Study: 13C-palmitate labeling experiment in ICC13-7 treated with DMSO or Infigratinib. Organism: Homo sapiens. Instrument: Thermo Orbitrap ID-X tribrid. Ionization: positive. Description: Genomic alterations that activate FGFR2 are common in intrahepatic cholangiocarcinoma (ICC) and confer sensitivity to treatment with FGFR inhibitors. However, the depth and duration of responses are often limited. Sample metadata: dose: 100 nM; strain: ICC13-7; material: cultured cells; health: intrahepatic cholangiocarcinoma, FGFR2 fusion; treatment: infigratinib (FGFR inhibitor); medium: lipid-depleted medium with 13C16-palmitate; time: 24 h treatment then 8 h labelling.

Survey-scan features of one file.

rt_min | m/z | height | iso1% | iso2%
8.99 | 434.150 | 5.1e4 | - | -
8.99 | 422.151 | 1.4e4 | - | -
8.99 | 416.231 | 1.1e4 | - | -
8.99 | 425.228 | 8.2e3 | - | -
8.99 | 425.195 | 4.7e3 | - | -
8.99 | 377.143 | 3.1e3 | 13 | -
9.07 | 413.164 | 2.0e5 | 14 | -
9.07 | 430.191 | 1.6e5 | - | -
9.07 | 418.210 | 1.3e5 | 16 | -
9.07 | 405.101 | 1.3e5 | 14 | -
9.07 | 404.105 | 7.8e4 | 22 | 22
9.07 | 432.226 | 5.5e4 | 24 | -
9.07 | 412.168 | 4.5e4 | 31 | 61
9.07 | 429.195 | 4.0e4 | - | -
9.07 | 410.254 | 2.6e4 | - | -
9.07 | 400.200 | 2.3e4 | - | -
9.07 | 410.148 | 2.1e4 | - | -
9.07 | 409.157 | 2.0e4 | - | -
9.07 | 431.384 | 1.9e4 | - | -
9.07 | 369.158 | 1.7e4 | 5 | 1
9.07 | 428.175 | 1.7e4 | - | -
9.07 | 423.111 | 1.4e4 | - | -
9.07 | 404.231 | 1.3e4 | - | -
9.07 | 411.131 | 1.3e4 | - | -
9.07 | 425.301 | 1.0e4 | - | -
9.07 | 426.195 | 1.0e4 | - | -
9.07 | 422.161 | 7.8e3 | - | -
9.07 | 402.179 | 5.5e3 | - | -
9.07 | 395.154 | 4.1e3 | 15 | 4
9.07 | 387.168 | 3.4e3 | - | -
9.07 | 352.150 | 1.7e3 | 13 | -
9.07 | 361.094 | 1.1e3 | 9 | -
9.07 | 394.158 | 1.1e3 | 25 | 56
9.07 | 397.115 | 9.5e2 | 17 | -
9.07 | 393.120 | 9.2e2 | - | -
9.07 | 376.147 | 7.4e2 | 19 | 56
9.07 | 379.105 | 6.4e2 | 25 | -
9.15 | 422.205 | 6.1e5 | 14 | 4
9.15 | 405.134 | 1.8e5 | 12 | 23
9.15 | 404.195 | 1.7e5 | 17 | 4
